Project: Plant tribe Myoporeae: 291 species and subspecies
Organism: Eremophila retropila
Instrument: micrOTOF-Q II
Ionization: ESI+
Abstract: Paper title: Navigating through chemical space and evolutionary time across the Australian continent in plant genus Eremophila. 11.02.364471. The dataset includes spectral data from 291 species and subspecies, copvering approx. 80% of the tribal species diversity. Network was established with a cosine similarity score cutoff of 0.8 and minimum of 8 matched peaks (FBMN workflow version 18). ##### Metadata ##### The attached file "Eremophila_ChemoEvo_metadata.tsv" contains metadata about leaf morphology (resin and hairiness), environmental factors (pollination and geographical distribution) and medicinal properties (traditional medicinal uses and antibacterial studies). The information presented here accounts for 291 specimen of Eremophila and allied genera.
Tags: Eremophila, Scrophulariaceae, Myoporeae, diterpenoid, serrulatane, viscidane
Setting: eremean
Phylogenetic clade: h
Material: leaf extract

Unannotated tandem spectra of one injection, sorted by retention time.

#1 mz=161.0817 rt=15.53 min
strong [> 25 %]: 105.0698 121.0644 131.0493 145.0641 146.0736
weak [≤ 25 %]: 77.0386 79.0558 89.0387 91.0545 93.0693 103.0522 106.0711 107.0478 115.0524 116.0601 117.0687 118.0733 127.0506 128.0636 129.0685 131.0955 132.0562 133.0650 133.1008 143.0827 144.0582 147.0729 159.0764

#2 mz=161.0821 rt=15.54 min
strong [> 25 %]: 105.0698 121.0642 131.0504 145.0658 146.0724
weak [≤ 25 %]: 77.0360 79.0529 91.0558 93.0705 103.0535 106.0820 115.0548 116.0615 117.0682 128.0613 132.0542 133.1012 143.0946 147.0731

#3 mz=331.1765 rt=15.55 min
strong [> 25 %]: 109.1011
weak [≤ 25 %]: 67.0550 69.0701 81.0688 83.0847 153.0581 159.0799 161.0940 173.0588 177.0901 187.0774 189.0914 193.0866 205.0856 207.1035 217.0837 229.0880 231.1021 243.1027 245.1124 247.0935 248.0970 257.1183 261.1092 285.1809 297.1821 313.1780 315.1927

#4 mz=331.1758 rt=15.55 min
strong [> 25 %]: 109.1016
weak [≤ 25 %]: 67.0559 69.0701 81.0699 83.0840 110.1033 159.0802 161.1010 171.0800 175.0744 187.0801 189.0925 193.0911 197.0945 205.0868 207.1015 211.1104 217.0825 229.0875 231.1006 243.1017 245.1202 247.0959 261.1113 285.1865 297.1864 313.1894 315.1960

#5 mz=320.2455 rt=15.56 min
strong [> 25 %]: 161.0945 173.0933 175.1096
weak [≤ 25 %]: 69.0712 95.0853 97.0968 109.1034 121.0650 135.0833 147.0813 159.0800 162.0975 174.0947 176.1202 187.1099 189.1303 201.1278 215.1426 229.1588 285.2301

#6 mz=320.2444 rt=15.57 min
strong [> 25 %]: 161.0957 173.0956 175.1109
weak [≤ 25 %]: 69.0685 83.0847 105.0681 109.0999 121.0641 135.0779 135.1172 145.1016 147.0796 159.0836 162.0965 176.1167 183.1168 187.1116 189.1287 201.1243 202.1291 203.1441 215.1451 229.1648 243.1602

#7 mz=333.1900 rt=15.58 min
strong [> 25 %]: 109.1009 231.0991 245.1157 315.1946
weak [≤ 25 %]: 67.0546 81.0701 83.0853 95.0865 110.1036 121.0981 153.0571 159.0810 175.0757 177.0572 177.0873 187.0748 189.0905 193.0857 205.0866 207.1004 213.0904 217.0869 219.1015 229.0851 232.1097 247.0957 285.1831 316.1994

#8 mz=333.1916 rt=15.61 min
strong [> 25 %]: 109.1015 193.0859 207.1022 231.1013 245.1194 315.1953
weak [≤ 25 %]: 67.0545 69.0700 81.0694 83.0868 110.1046 153.0540 159.0777 177.0585 177.0909 187.0769 189.0893 205.0856 213.0916 217.0844 219.0998 232.1097 247.0975 259.1346 285.1853 297.1858 316.2024 331.1923

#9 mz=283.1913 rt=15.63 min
strong [> 25 %]: 159.0836 161.0962 173.0947 175.1119 183.1171 229.1589
weak [≤ 25 %]: 69.0683 83.0499 105.0693 109.0996 121.0641 125.0968 133.1038 135.0798 145.0585 146.0764 147.0786 155.0834 157.1056 160.0886 168.0966 172.0874 184.1212 185.1314 187.1140 201.1299 203.1432 215.1452

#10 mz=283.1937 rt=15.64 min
strong [> 25 %]: 159.0801 161.0962 173.0961 175.1103 183.1176 187.1079 229.1606
weak [≤ 25 %]: 69.0703 71.0846 83.0508 95.0839 109.0988 121.0631 121.0855 123.1131 135.0781 145.1002 147.0849 157.0983 162.0946 168.0940 169.0995 184.1185 185.1321 189.1266 201.1286 209.1282 215.1379

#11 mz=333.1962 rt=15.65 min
strong [> 25 %]: 109.1010 153.0547 189.0908 193.0843 207.1051 231.1036 245.1184 285.1834 315.1941 316.2006
weak [≤ 25 %]: 67.0546 69.0695 81.0716 83.0849 95.0832 110.1033 159.0795 175.0725 177.0857 179.0718 187.0717 205.0875 219.0976 229.1288 232.1086 247.0973 259.1285 269.1914

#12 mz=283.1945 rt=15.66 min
strong [> 25 %]: 161.0950 173.0963 175.1112 183.1179 187.1125
weak [≤ 25 %]: 69.0688 83.0484 83.0878 107.0841 109.1013 121.0643 131.0850 135.0979 142.0751 145.0973 147.0802 157.0998 159.0789 159.1144 168.0924 169.0956 184.1195 189.1279 201.1256 209.1399 215.1406 229.1610 229.2075

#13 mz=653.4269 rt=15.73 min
strong [> 25 %]: 283.2033 299.2026 301.2179 319.2281
weak [≤ 25 %]: 69.0701 109.0996 137.1532 142.1280 143.1409 159.0815 161.0947 171.0768 173.0963 175.1122 175.1789 201.1283 213.1275 214.1236 215.1391 227.1413 268.1723 271.2244 281.1860 300.2015 302.2101 302.2823 317.2093 320.2329

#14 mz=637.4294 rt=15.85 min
strong [> 25 %]: 301.2170 319.2260 320.2290
weak [≤ 25 %]: 121.0633 135.0786 207.0998 217.1597 233.1553 241.1931 255.2106 259.2057 273.2211 274.2248 283.2125 302.2183

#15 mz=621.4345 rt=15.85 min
strong [> 25 %]: 179.1077 233.1548 257.2277 273.2212 285.2200 301.2173 303.2329 319.2227
weak [≤ 25 %]: 81.0690 83.0881 95.0859 109.1013 145.1015 149.1305 163.1477 189.1245 193.1219 201.1632 215.1447 219.1391 221.1522 247.1752 248.1797 255.2101 258.2255 259.2042 302.2225 304.2396

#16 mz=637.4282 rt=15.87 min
strong [> 25 %]: 301.2168 319.2269
weak [≤ 25 %]: 121.0643 207.0981 233.1516 241.1925 255.2092 259.2061 260.2095 273.2244 274.2237 283.2048 302.2195 320.2316

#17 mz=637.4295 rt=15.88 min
strong [> 25 %]: 301.2164 319.2263
weak [≤ 25 %]: 121.0644 135.0791 241.1946 255.2124 259.2057 273.2210 274.2255 283.2039 302.2195 320.2306

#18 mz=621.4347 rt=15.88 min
strong [> 25 %]: 179.1069 233.1511 247.1687 257.2268 259.2093 301.2137 303.2323 319.2266
weak [≤ 25 %]: 81.0691 83.0864 95.0843 109.0988 123.1165 165.0924 187.1465 193.1217 215.1445 221.1557 245.1518 248.1672 255.2148 258.2286 273.2211 283.2068 285.2198 302.2249 304.2291 320.2299

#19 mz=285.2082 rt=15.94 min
strong [> 25 %]: 69.0706 159.0798 161.0985 173.0964 175.1106 201.1279 215.1426 229.1612
weak [≤ 25 %]: 67.0536 71.0839 83.0864 95.0857 109.1016 121.0658 135.0807 145.1049 146.0707 147.0829 149.0951 158.0723 160.0863 172.0854 174.0999 176.1157 187.1129 189.1291 189.1648 203.1391

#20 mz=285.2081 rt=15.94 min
strong [> 25 %]: 159.0813 161.0956 173.0968 175.1109 187.1157 201.1258
weak [≤ 25 %]: 69.0706 83.0870 105.0701 109.0996 121.0643 135.0799 145.0658 145.1053 147.0829 155.0875 158.0740 160.0843 162.0984 172.0888 174.1021 176.1162 188.1127 189.1300 202.1326 203.1421 215.1437 229.1559

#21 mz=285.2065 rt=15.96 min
strong [> 25 %]: 159.0820 161.0958 173.0960 175.1117 187.1137 201.1273 229.1610
weak [≤ 25 %]: 69.0688 71.0842 83.0843 97.1001 109.0990 111.1164 121.0680 135.0839 145.1008 147.0808 149.0962 158.0735 160.0851 172.0859 174.0997 186.1020 188.1213 189.1273 202.1347 215.1456 230.1638

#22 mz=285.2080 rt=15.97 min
strong [> 25 %]: 69.0695 159.0803 161.0963 173.0960 175.1122 187.1122 201.1260
weak [≤ 25 %]: 83.0873 109.1014 121.0636 135.0802 145.0679 145.1035 147.0780 149.0951 155.0865 158.0710 160.0847 162.1035 174.0978 176.1148 188.1181 189.1294 202.1306 203.1400 215.1417 229.1607 230.1581

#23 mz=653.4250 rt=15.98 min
strong [> 25 %]: 213.1254 281.1922 283.2067 299.1998
weak [≤ 25 %]: 109.1037 123.1163 127.1124 147.0816 159.0808 161.0961 171.0768 173.0949 175.1111 177.0926 185.0952 187.1126 199.1120 215.1447 227.1413 282.1945 284.2089 300.2030 301.2162 317.2070 318.2168 319.2278

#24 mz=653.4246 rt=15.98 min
strong [> 25 %]: 283.2040 299.2013
weak [≤ 25 %]: 109.1016 123.1160 127.1119 141.1264 147.0794 159.0825 161.0976 171.0831 173.0946 185.0966 199.1208 213.1271 227.1451 281.1902 282.1931 284.2071 300.2028 301.2157 302.2262 317.2091 318.2128 319.2221

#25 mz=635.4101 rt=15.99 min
strong [> 25 %]: 273.2226 283.2039 301.2164 319.2280
weak [≤ 25 %]: 109.0998 121.0640 135.0786 159.0813 177.1271 207.1016 233.1517 241.2005 245.1639 255.2089 255.2480 259.2066 284.2103 299.2004 302.2193 320.2356

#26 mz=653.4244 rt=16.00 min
strong [> 25 %]: 283.2027 299.2008
weak [≤ 25 %]: 123.1163 127.1132 159.0814 161.0983 171.0819 173.0994 175.1099 185.0943 213.1270 215.1439 225.1293 227.1455 229.1566 281.1916 282.1925 284.2119 300.2005 301.2134 302.2244 317.2137 318.2071

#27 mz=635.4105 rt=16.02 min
strong [> 25 %]: 283.2107 301.2178 319.2286
weak [≤ 25 %]: 109.1009 121.0650 127.1122 131.0741 145.0968 149.1490 159.0783 191.1013 227.1834 231.1345 231.2102 233.1541 241.1909 255.2119 259.2051 273.2248 279.1656 281.1884 284.2082 284.2551 299.2008 302.2177 317.2173 320.2268 431.1116

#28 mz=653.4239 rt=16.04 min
strong [> 25 %]: 281.1884 283.2054 299.2000
weak [≤ 25 %]: 109.1020 123.1180 127.1148 159.0800 161.0946 171.0823 173.0943 185.0979 199.1068 201.1292 211.1040 213.1273 214.1307 225.1278 227.1400 282.2005 284.2094 300.2049 301.2150 302.2231 317.2121

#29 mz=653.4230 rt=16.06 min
strong [> 25 %]: 281.1908 283.2043 299.1994 301.2155
weak [≤ 25 %]: 109.1014 123.1173 127.1125 141.1261 147.0770 159.0802 160.0860 161.0928 171.0818 173.0950 175.1120 177.0877 185.0969 187.1091 201.1272 213.1264 214.1304 225.1299 227.1422 282.2025 284.2075 300.2050 302.2218 317.2137

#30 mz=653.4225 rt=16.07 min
strong [> 25 %]: 213.1271 281.1912 283.2063 299.2003
weak [≤ 25 %]: 109.0985 123.1185 127.1145 141.1221 159.0801 160.0807 161.0996 171.0801 173.0937 175.1109 185.0939 201.1233 225.1319 227.1408 284.2106 300.2051 301.2167 317.2105

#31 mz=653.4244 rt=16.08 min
strong [> 25 %]: 281.1879 283.2082 299.2008 301.2150
weak [≤ 25 %]: 123.1192 127.1097 147.0804 159.0813 160.0836 161.0952 171.0795 173.0926 175.1065 177.0914 185.0956 187.1124 199.1093 201.1230 213.1302 214.1304 225.1244 227.1398 282.1895 284.2132 300.2045 317.2069

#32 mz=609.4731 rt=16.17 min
strong [> 25 %]: 287.2401 305.2477 306.2484
weak [≤ 25 %]: 107.0997 109.0995 111.1165 121.0671 123.1151 125.1260 137.1312 159.1209 161.1369 163.1592 175.1132 177.1313 203.1629 205.1592 213.1640 219.1715 223.1314 229.1839 231.1718 243.2217 259.2373 269.2249 270.2364 275.2576 288.2524

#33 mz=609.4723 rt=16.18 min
strong [> 25 %]: 287.2337 305.2469
weak [≤ 25 %]: 81.0673 83.0852 105.0673 119.0855 121.0644 133.1073 135.1137 157.0980 161.1263 175.1233 177.1272 191.1454 201.1597 203.1408 204.1540 213.1735 215.1813 219.1825 231.1649 241.1920 245.2171 259.2452 269.2323 288.2426 305.3461 306.2478

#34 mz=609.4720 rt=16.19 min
strong [> 25 %]: 287.2367 305.2477
weak [≤ 25 %]: 95.0868 99.0860 109.1041 119.0887 121.0650 121.1023 137.1335 145.1041 149.1315 159.1194 161.1265 173.1242 175.1093 177.1301 189.1643 191.1439 203.1817 205.1656 213.1670 229.1617 229.1980 245.2360 259.2480 269.2242 288.2346 306.2488

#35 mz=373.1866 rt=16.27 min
strong [> 25 %]: 109.1008 313.1785
weak [≤ 25 %]: 67.0550 81.0691 95.0903 107.0851 110.1084 111.1374 159.0790 173.0401 177.0544 187.0741 205.0842 229.0845 243.1027 285.1890 314.1855

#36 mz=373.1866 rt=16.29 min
strong [> 25 %]: 109.1010
weak [≤ 25 %]: 67.0531 83.0851 110.1033 159.0837 187.0789 201.0898 203.0744 205.0849 206.0873 229.0917 313.1834 313.2596 314.1804

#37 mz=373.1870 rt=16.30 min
strong [> 25 %]: 109.1014 313.1815
weak [≤ 25 %]: 67.0546 110.1036 205.0866 217.0809 229.0877 314.1833

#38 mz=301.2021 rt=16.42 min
strong [> 25 %]: 69.0707 159.0802 171.0802 173.0955 185.0980 227.1439 283.2069
weak [≤ 25 %]: 81.0711 83.0853 95.0844 109.0992 121.0644 123.1199 145.0658 147.0783 160.0803 161.0968 172.0856 174.0977 186.0986 187.1124 199.1166 201.1301 213.1273 214.1283 215.1429 255.1713 284.2143

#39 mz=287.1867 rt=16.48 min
strong [> 25 %]: 161.0948 171.0809 185.0949 213.1277
weak [≤ 25 %]: 67.0550 93.0750 95.0827 109.1033 121.0681 145.0641 147.0802 148.0873 159.0794 160.0766 162.1018 172.0880 173.0941 175.1122 184.0864 185.1380 187.1057 198.1052 199.1148 199.1546 201.1281 214.1339 219.1244 231.1360

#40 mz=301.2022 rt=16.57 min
strong [> 25 %]: 159.0810 173.0946 185.0961 199.1095 227.1436
weak [≤ 25 %]: 69.0702 81.0700 83.0856 95.0852 109.1008 147.0800 157.0988 161.0943 171.0807 172.0876 175.1108 186.0998 198.1033 199.1433 201.1286 209.1297 212.1182 213.1279 214.1364 215.1408 228.1476 241.1556 283.2087

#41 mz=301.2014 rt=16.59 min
strong [> 25 %]: 173.0971 185.0971 227.1427
weak [≤ 25 %]: 69.0688 81.0676 83.0851 95.0840 109.1019 157.1001 159.0804 161.0968 171.0798 174.1012 175.1116 186.0986 187.1098 198.1055 199.1104 199.1423 200.1144 201.1289 212.1201 213.1279 214.1347 215.1408 228.1459 241.1569 283.2078

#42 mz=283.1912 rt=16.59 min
strong [> 25 %]: 185.0960 199.1108 227.1446
weak [≤ 25 %]: 69.0696 83.0845 95.0840 142.0834 143.0862 156.0819 157.1002 161.0923 165.0169 171.0826 173.0954 175.1157 186.0978 198.1053 200.1171 201.1298 209.1296 212.1187 213.1239 214.1364 215.1430 225.1262 226.1368 228.1440 241.1552

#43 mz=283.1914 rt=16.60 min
strong [> 25 %]: 185.0965 199.1099 227.1418 228.1457
weak [≤ 25 %]: 69.0707 83.0851 95.0891 121.0999 157.1022 161.0957 171.0833 171.1108 173.1064 175.1162 183.0807 183.1172 186.1028 187.1160 197.0947 198.1030 200.1199 201.1286 209.1365 212.1214 213.1298 214.1304 215.1411 241.1559

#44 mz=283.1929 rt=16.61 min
strong [> 25 %]: 185.0950 199.1098 212.1208 227.1434
weak [≤ 25 %]: 69.0711 81.0729 83.0829 95.0839 109.1016 143.0783 157.1010 159.0826 161.0940 171.0815 172.0869 173.0973 184.0850 186.0997 187.1148 188.1204 198.1031 200.1207 200.1897 201.1275 213.1289 214.1353 226.1402 228.1475

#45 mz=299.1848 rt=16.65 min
strong [> 25 %]: 83.0856 159.0800 173.0945 185.0951 199.1132 213.1250 227.1433
weak [≤ 25 %]: 69.0696 109.1013 147.0823 157.1054 160.0860 161.0942 171.0799 172.0875 175.1085 197.0942 198.1061 199.1448 201.1313 211.1115 212.1201 214.1358 215.1413 228.1462 229.1169 241.1581 283.1971

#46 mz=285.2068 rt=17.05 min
strong [> 25 %]: 161.0966 173.0945 175.1104
weak [≤ 25 %]: 69.0725 84.1044 105.0691 109.1025 121.0686 131.0843 133.1003 145.0637 147.0790 158.0706 159.0768 160.0870 162.1013 176.1293 186.1087 187.1119 188.1097 190.1435 200.1155 201.1263 202.1294 215.1426 229.1600 229.2010

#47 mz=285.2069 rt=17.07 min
strong [> 25 %]: 161.0959 175.1109
weak [≤ 25 %]: 69.0686 121.0624 133.0617 133.1014 135.0833 145.0984 146.0722 147.0807 159.0789 160.0852 162.1007 173.0954 174.1015 175.1907 187.1169 189.1243 201.1268 215.1434 229.1599 243.1812

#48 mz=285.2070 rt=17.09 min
strong [> 25 %]: 161.0960 173.0955 175.1114
weak [≤ 25 %]: 69.0694 105.0688 109.1004 121.0642 133.1001 146.0715 147.0816 158.0745 159.0798 160.0850 162.0984 174.1000 187.1105 201.1289 215.1424 229.1583 243.1716

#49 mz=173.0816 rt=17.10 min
strong [> 25 %]: 105.0702 115.0537 121.0640 129.0696 130.0775 145.0682 157.0641 158.0723
weak [≤ 25 %]: 77.0427 79.0553 116.0610 117.0683 118.0741 128.0652 131.0813 133.0617 134.0658 135.0758 140.0616 141.0641 143.0853 145.0995 146.0740 147.0794 153.0698 155.0887 159.0728 160.0830

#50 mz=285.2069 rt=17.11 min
strong [> 25 %]: 161.0960 173.0949 175.1106
weak [≤ 25 %]: 69.0697 109.1011 121.0649 133.1018 146.0715 147.0800 159.0801 160.0846 162.0998 176.1157 187.1127 201.1278 215.1436 229.1585

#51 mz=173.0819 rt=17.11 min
strong [> 25 %]: 105.0691 129.0680 130.0767 158.0726
weak [≤ 25 %]: 79.0560 91.0535 115.0546 117.0719 119.0945 121.0652 128.0619 131.0468 133.0646 140.0627 141.0687 145.0646 145.0986 146.0721 147.0811 155.0832 157.0664 159.0775 160.0877
